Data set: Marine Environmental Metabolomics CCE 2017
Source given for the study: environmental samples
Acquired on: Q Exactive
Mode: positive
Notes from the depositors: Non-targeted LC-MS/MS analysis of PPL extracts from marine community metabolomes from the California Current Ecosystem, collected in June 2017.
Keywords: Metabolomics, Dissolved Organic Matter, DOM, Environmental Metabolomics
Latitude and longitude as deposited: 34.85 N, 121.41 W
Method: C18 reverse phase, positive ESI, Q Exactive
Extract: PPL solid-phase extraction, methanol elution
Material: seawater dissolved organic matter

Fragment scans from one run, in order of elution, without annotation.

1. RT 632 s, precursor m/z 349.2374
Mass;Abundance
79.0545;17.3
81.0700;42.2
91.0543;18.4
93.0698;37.4
95.0855;34.8
105.0698;24.4
107.0856;31.5
109.0648;16.1
109.1015;16.3
119.0855;33.7
121.1013;27.7
131.0856;23.3
133.1012;28.6
135.0806;34.5
145.1011;31.0
147.1171;17.2
149.0958;17.4
149.1326;16.4
157.1014;15.9
159.1167;23.0
161.0965;19.9
173.1325;16.6
183.1166;17.8
187.1118;24.1
299.1987;16.9
317.2103;17.1
331.2268;49.9
349.2366;100.0

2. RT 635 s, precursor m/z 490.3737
Mass;Abundance
86.0965;3.1
104.1070;85.9
132.1019;18.3
490.3724;100.0

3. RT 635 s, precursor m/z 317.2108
Mass;Abundance
79.0544;45.1
81.0700;72.6
87.0443;31.0
91.0544;30.3
93.0699;75.9
95.0856;35.1
105.0699;39.1
107.0855;56.0
119.0855;40.7
121.1014;27.8
131.0858;36.1
133.1012;43.5
135.0803;45.8
143.0854;30.6
145.1012;42.3
147.0804;24.7
149.1327;33.0
151.0755;100.0
161.0965;32.1
171.1171;32.6
181.0864;56.2
183.1169;42.5
187.1124;28.5
197.1325;26.8
201.1282;28.1
271.2063;28.3
299.1992;48.3
317.2105;98.5

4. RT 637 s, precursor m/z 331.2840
Mass;Abundance
79.0545;17.8
81.0700;70.3
83.0859;26.6
85.1012;33.4
91.0543;14.5
93.0700;29.4
95.0856;100.0
97.1011;22.9
105.0703;28.1
107.0855;35.3
109.1012;48.7
117.0696;14.9
119.0857;24.9
121.1013;25.7
123.1168;31.4
129.0699;16.1
133.1013;30.6
145.1013;26.7
157.1017;16.2
169.1011;15.5
171.1170;18.6
173.1328;15.2
197.1324;18.2
239.2377;15.3
281.1902;18.3
299.1994;37.1
313.2161;18.1
313.2739;82.8

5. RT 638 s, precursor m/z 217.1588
Mass;Abundance
79.0545;0.9
80.9480;3.5
81.0700;1.2
90.9767;1.1
91.0543;1.4
93.0698;1.1
95.0855;0.7
105.0700;1.2
117.0696;1.3
119.0855;2.7
129.0699;1.5
131.0853;1.3
133.1012;3.2
143.0857;2.8
145.1010;1.1
147.1170;1.0
156.0934;1.0
157.1014;5.0
159.1170;3.1
161.0964;3.1
170.1091;2.4
171.1168;17.0
173.1329;2.3
175.1119;1.8
175.1480;2.6
184.1251;2.0
199.1481;14.5
217.1590;100.0

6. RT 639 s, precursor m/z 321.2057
Mass;Abundance
79.0545;3.6
81.0700;4.4
83.0856;3.9
91.0542;4.1
93.0699;7.0
95.0854;4.7
97.1015;7.2
105.0701;4.2
107.0855;12.5
109.0650;4.3
109.1010;6.5
121.1016;3.6
125.0962;13.7
133.1015;3.9
135.0807;10.4
137.0961;3.5
153.0911;4.4
163.0755;34.0
165.0910;5.7
175.1118;4.6
191.1072;7.8
203.1273;7.5
219.1177;7.2
233.1538;100.0
261.1851;5.2
289.1793;28.8
321.2060;14.2

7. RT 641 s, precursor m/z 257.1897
Mass;Abundance
93.0699;6.3
95.0855;15.9
105.0699;21.1
107.0855;13.8
119.0855;10.0
121.1011;8.2
123.0804;22.7
125.0961;15.2
131.0855;45.4
133.1012;42.2
135.1168;42.5
145.1012;29.6
147.1165;5.6
157.1012;8.8
159.1169;14.0
161.1325;16.4
171.1169;16.8
173.0970;7.9
173.1325;100.0
183.1167;6.4
187.1121;5.7
187.1480;13.2
199.1481;8.0
201.1274;17.4
215.1795;24.3
229.1950;9.4
239.1791;7.1
257.1899;57.0

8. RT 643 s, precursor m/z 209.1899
Mass;Abundance
79.0544;1.3
81.0700;3.4
83.0857;3.1
85.1013;7.8
93.0699;5.2
95.0856;16.0
97.0649;6.7
97.1011;2.0
107.0855;6.0
109.1011;2.5
111.0805;43.5
113.0961;7.5
117.9597;1.5
121.1014;3.3
125.0962;2.0
135.1166;2.9
150.0665;1.5
153.1275;2.8
191.1797;1.5
209.1901;100.0

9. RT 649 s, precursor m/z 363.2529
Mass;Abundance
79.0544;32.6
81.0701;42.3
91.0541;22.1
93.0700;55.1
95.0856;27.3
105.0701;20.4
107.0855;44.5
119.0855;20.0
121.1011;17.7
131.0856;27.0
133.1012;72.6
135.0802;26.0
145.1011;26.2
149.1333;22.3
151.0757;34.4
159.1171;17.8
161.0958;20.0
163.0754;17.8
169.1010;26.9
171.1167;21.4
183.1170;22.4
187.1120;22.2
197.1328;17.1
201.1272;21.0
229.1225;17.5
257.1901;19.0
299.2006;17.5
363.2527;100.0

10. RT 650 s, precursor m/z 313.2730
Mass;Abundance
81.0700;14.4
83.0856;11.9
85.0649;0.8
85.1013;19.6
89.0598;3.1
93.0699;1.0
95.0856;23.1
97.1012;7.6
103.0754;2.8
107.0856;0.8
109.1012;13.8
111.1171;1.9
117.0912;1.1
121.1012;1.0
123.1169;5.7
125.1325;0.8
131.1071;0.9
135.1168;1.0
137.1327;2.5
151.1484;1.0
165.1635;1.1
221.2271;1.1
239.2371;3.9
257.2477;7.9
281.1898;0.9
313.2732;100.0

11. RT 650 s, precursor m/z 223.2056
Mass;Abundance
79.0545;1.1
81.0700;8.0
83.0492;1.8
83.0857;3.0
85.1013;8.7
93.0699;3.6
95.0856;16.1
97.0648;4.8
97.1013;2.2
107.0856;8.1
109.1012;22.4
111.0805;6.1
111.1170;1.8
113.0961;10.2
121.1012;12.8
123.1167;2.6
125.0962;6.2
129.1274;5.5
135.1168;4.9
139.1118;1.9
149.1328;2.1
153.1277;2.6
165.1640;4.7
167.1432;13.4
179.1794;3.1
181.1587;2.5
205.1952;8.6
223.2059;100.0

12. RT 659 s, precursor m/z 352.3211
Mass;Abundance
79.0543;7.6
81.0700;82.9
83.0856;19.1
93.0700;8.1
95.0855;85.9
97.1012;14.3
107.0855;8.7
109.1012;49.9
119.0858;5.8
121.1012;12.6
123.1169;30.5
133.1014;6.8
135.1168;9.8
137.1325;16.3
141.1273;12.4
147.1172;4.7
149.1326;6.9
151.1483;7.8
161.1325;11.6
173.1324;5.0
179.1436;5.7
187.1485;6.5
195.1746;8.0
251.2008;4.6
299.2734;6.0
317.2838;15.9
335.2944;100.0
352.3215;22.5

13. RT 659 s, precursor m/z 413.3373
Mass;Abundance
86.0966;100.0
296.2943;15.3
301.1096;3.4
324.2898;4.6

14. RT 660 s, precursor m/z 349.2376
Mass;Abundance
93.0699;3.7
97.0648;3.7
107.0856;5.7
135.1169;16.0
149.0963;5.7
153.1275;10.1
163.0755;25.9
163.1117;3.9
165.0912;4.1
175.1118;6.8
191.1067;3.8
231.1591;13.9
261.1848;100.0
289.2161;4.9
317.2111;34.7
349.2382;8.3

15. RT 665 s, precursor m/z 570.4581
Mass;Abundance
85.1012;18.4
89.0598;100.0
90.0548;3.0
117.0913;3.1
133.0860;53.4
177.1123;15.3
271.2634;5.8
371.2268;7.5
447.3459;3.5
553.4286;11.1

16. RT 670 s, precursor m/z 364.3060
Mass;Abundance
85.1014;22.2
87.9135;3.2
89.0598;100.0
97.1015;4.2
107.0702;4.6
118.0940;3.6
133.0862;33.9
151.0967;89.5
179.0917;13.8
319.2831;27.5
347.2789;4.7

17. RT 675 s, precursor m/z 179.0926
Mass;Abundance
95.0604;26.4
96.0557;3.3
110.0713;3.4
120.0556;6.4
137.0823;100.0
161.0826;3.1
179.0930;17.3

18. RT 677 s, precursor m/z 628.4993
Mass;Abundance
85.1013;17.0
87.0441;5.6
89.0598;100.0
97.1013;5.8
107.0704;5.1
117.0912;7.4
133.0860;61.8
177.1124;20.3
285.2785;8.7
447.3473;5.6
611.4708;8.2

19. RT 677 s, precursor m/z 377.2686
Mass;Abundance
81.0699;4.4
95.0856;4.5
107.0856;4.6
121.1012;3.4
149.0961;8.0
156.1382;3.3
163.0755;13.8
163.1484;6.4
173.1330;3.2
175.1120;10.3
181.1585;4.8
259.1902;14.3
289.2160;100.0
317.2486;3.6
345.2427;21.3
377.2696;7.6

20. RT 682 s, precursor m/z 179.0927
Mass;Abundance
95.0604;22.5
96.0559;3.6
110.0713;3.7
120.0558;6.6
137.0823;100.0
161.0827;3.5
179.0930;16.3

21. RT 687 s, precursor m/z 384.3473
Mass;Abundance
81.0701;17.6
83.0857;28.1
85.1014;12.4
92.0528;3.9
93.0700;8.2
95.0856;23.6
97.0650;7.6
97.1012;32.8
100.0760;9.4
107.0857;7.6
109.1012;16.1
111.0805;8.7
111.1169;13.8
114.0917;9.2
121.1011;13.6
123.1169;8.2
125.0960;7.3
125.1326;3.5
128.1071;6.8
135.1170;19.6
137.1327;3.5
142.1230;4.0
149.1326;9.1
163.1481;4.1
303.3049;25.2
321.3162;33.6
338.3009;3.6
338.3417;100.0

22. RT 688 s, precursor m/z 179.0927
Mass;Abundance
95.0604;21.9
96.0558;3.5
110.0711;3.7
120.0559;6.1
137.0824;100.0
161.0822;3.5
179.0931;17.8

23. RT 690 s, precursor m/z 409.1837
Mass;Abundance
116.0529;89.3
172.1156;100.0
204.0878;22.0

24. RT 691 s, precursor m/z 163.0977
Mass;Abundance
79.0292;5.5
81.0450;39.4
82.0528;41.2
95.0605;10.1
97.0762;6.0
98.0714;8.1
121.0763;3.0
122.0715;100.0
123.0792;35.1
136.0871;29.2
140.0820;28.8
163.0980;90.2

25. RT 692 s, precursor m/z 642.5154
Mass;Abundance
83.0859;5.4
85.1013;17.3
87.0441;3.7
89.0598;100.0
97.1012;3.8
117.0912;9.2
133.0860;58.1
177.1119;19.9
299.2941;3.7
415.2570;3.0
447.3462;7.9
550.3611;6.2
625.4921;6.5

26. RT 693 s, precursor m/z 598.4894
Mass;Abundance
85.1013;20.3
87.0441;5.1
89.0598;100.0
97.1013;5.7
133.0860;52.5
177.1123;17.0
299.2945;5.7
371.2312;3.4
447.3459;5.2
581.4642;7.5

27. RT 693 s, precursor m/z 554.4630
Mass;Abundance
83.0856;4.9
85.1013;14.5
87.0443;3.6
89.0598;100.0
97.1012;4.4
111.1168;3.0
117.0915;5.4
133.0860;50.0
177.1123;15.7
299.2940;4.4
327.2025;8.7
447.3486;6.1
537.4355;11.1

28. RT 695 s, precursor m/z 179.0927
Mass;Abundance
95.0604;21.2
96.0558;3.3
120.0556;5.9
137.0823;100.0
179.0930;17.2

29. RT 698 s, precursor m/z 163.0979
Mass;Abundance
81.0449;34.8
82.0527;38.5
95.0604;11.1
97.0761;5.3
98.0715;6.9
122.0714;100.0
123.0792;30.7
136.0871;34.3
140.0820;23.8
163.0981;82.0

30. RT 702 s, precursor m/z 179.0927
Mass;Abundance
95.0605;28.9
96.0555;4.6
110.0714;4.1
120.0558;7.7
137.0824;100.0
161.0822;3.4
179.0930;15.1

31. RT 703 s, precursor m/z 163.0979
Mass;Abundance
81.0450;34.4
82.0528;32.5
95.0605;11.6
97.0762;6.1
98.0715;8.0
120.0557;3.4
121.0759;3.3
122.0714;100.0
123.0792;37.0
136.0872;35.6
140.0821;26.8
163.0982;84.4

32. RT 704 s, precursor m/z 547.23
Mass;Abundance
462.2075;4.0
463.2120;39.2
475.2091;60.5
488.2203;7.1
491.2411;7.1
503.2449;100.0
519.2397;86.3
547.2350;8.0

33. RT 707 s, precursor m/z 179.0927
Mass;Abundance
95.0605;23.4
96.0558;4.0
120.0558;6.1
137.0823;100.0
179.0930;19.0

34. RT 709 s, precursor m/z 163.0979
Mass;Abundance
79.0294;4.1
81.0449;35.2
82.0527;39.1
95.0604;8.9
97.0760;6.5
98.0713;6.8
121.0762;3.6
122.0714;100.0
123.0792;37.1
136.0871;36.6
140.0820;29.9
163.0980;83.0

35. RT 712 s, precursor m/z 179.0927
Mass;Abundance
95.0605;23.8
96.0557;3.9
110.0714;3.1
120.0558;5.6
137.0823;100.0
161.0826;3.5
179.0930;16.8

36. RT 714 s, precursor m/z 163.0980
Mass;Abundance
79.0293;3.5
81.0450;37.5
82.0528;36.2
95.0604;12.0
97.0762;5.3
98.0713;8.0
120.0554;3.6
121.0764;3.2
122.0714;100.0
123.0792;36.9
136.0871;33.6
140.0820;27.4
163.0980;90.0

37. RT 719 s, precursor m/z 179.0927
Mass;Abundance
95.0604;25.8
96.0557;3.8
110.0714;3.9
120.0558;6.4
137.0823;100.0
138.0665;3.5
161.0827;3.6
179.0930;16.8

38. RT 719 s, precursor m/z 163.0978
Mass;Abundance
79.0294;4.4
81.0449;37.4
82.0527;33.6
95.0604;10.6
97.0760;6.1
98.0714;6.3
120.0558;3.2
121.0759;3.0
122.0714;100.0
123.0792;33.7
136.0871;33.6
140.0820;27.7
163.0980;88.3

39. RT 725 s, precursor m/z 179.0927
Mass;Abundance
95.0604;23.6
96.0558;3.6
110.0714;3.6
120.0557;7.3
137.0823;100.0
161.0818;3.5
179.0930;18.3

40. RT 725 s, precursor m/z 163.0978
Mass;Abundance
79.0292;4.0
81.0449;34.8
82.0527;36.2
95.0604;10.2
97.0760;6.0
98.0714;7.4
120.0559;3.6
122.0713;100.0
123.0791;27.7
136.0870;38.6
140.0819;26.1
163.0979;83.2

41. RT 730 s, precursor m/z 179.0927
Mass;Abundance
95.0604;21.0
96.0556;3.4
110.0713;3.4
120.0556;6.4
137.0822;100.0
179.0929;16.9

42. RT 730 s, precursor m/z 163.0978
Mass;Abundance
81.0449;34.1
82.0527;31.2
95.0604;10.5
97.0759;4.8
98.0714;6.8
121.0761;3.6
122.0713;100.0
123.0791;33.7
136.0870;34.1
140.0818;26.8
163.0979;85.7

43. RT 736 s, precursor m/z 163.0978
Mass;Abundance
79.0294;3.8
81.0449;38.5
82.0527;34.5
95.0604;9.7
97.0760;5.5
98.0714;8.0
120.0555;3.2
121.0759;3.2
122.0713;100.0
123.0791;32.9
136.0870;38.3
140.0819;25.9
163.0979;81.4

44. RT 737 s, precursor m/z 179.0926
Mass;Abundance
95.0604;25.3
96.0558;3.5
110.0714;3.7
120.0556;7.3
137.0822;100.0
161.0828;4.2
179.0930;17.2

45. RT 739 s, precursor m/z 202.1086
Mass;Abundance
79.0293;3.9
93.0449;6.4
120.0557;16.2
121.0635;3.9
134.0714;3.1
161.0824;100.0
179.0929;14.8
202.1088;13.9

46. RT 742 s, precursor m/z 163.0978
Mass;Abundance
79.0292;6.0
81.0449;37.7
82.0527;33.1
95.0604;11.5
97.0761;6.9
98.0712;7.2
120.0559;3.2
122.0713;100.0
123.0790;33.5
136.0870;35.5
140.0819;24.0
163.0979;80.9

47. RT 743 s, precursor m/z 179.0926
Mass;Abundance
95.0604;23.3
96.0556;3.2
120.0556;6.0
137.0822;100.0
161.0825;3.5
179.0930;16.9

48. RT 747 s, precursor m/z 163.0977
Mass;Abundance
79.0291;3.8
81.0449;36.0
82.0527;37.6
95.0603;12.5
97.0760;7.9
98.0712;5.4
120.0557;3.3
121.0758;4.0
122.0713;100.0
123.0791;32.3
136.0870;34.1
140.0818;22.8
163.0979;79.2

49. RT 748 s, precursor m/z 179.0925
Mass;Abundance
95.0603;24.5
96.0556;4.3
110.0713;3.9
120.0556;5.8
137.0822;100.0
138.0662;3.7
161.0826;3.3
179.0928;17.1

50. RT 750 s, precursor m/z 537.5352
Mass;Abundance
281.2948;30.3
282.2789;100.0
299.3052;22.6
537.5372;7.8

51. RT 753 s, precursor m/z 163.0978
Mass;Abundance
79.0292;4.1
81.0449;33.6
82.0527;32.7
95.0603;11.2
97.0760;4.9
98.0714;6.6
122.0713;100.0
123.0791;32.1
136.0870;35.8
140.0819;25.5
163.0979;83.0
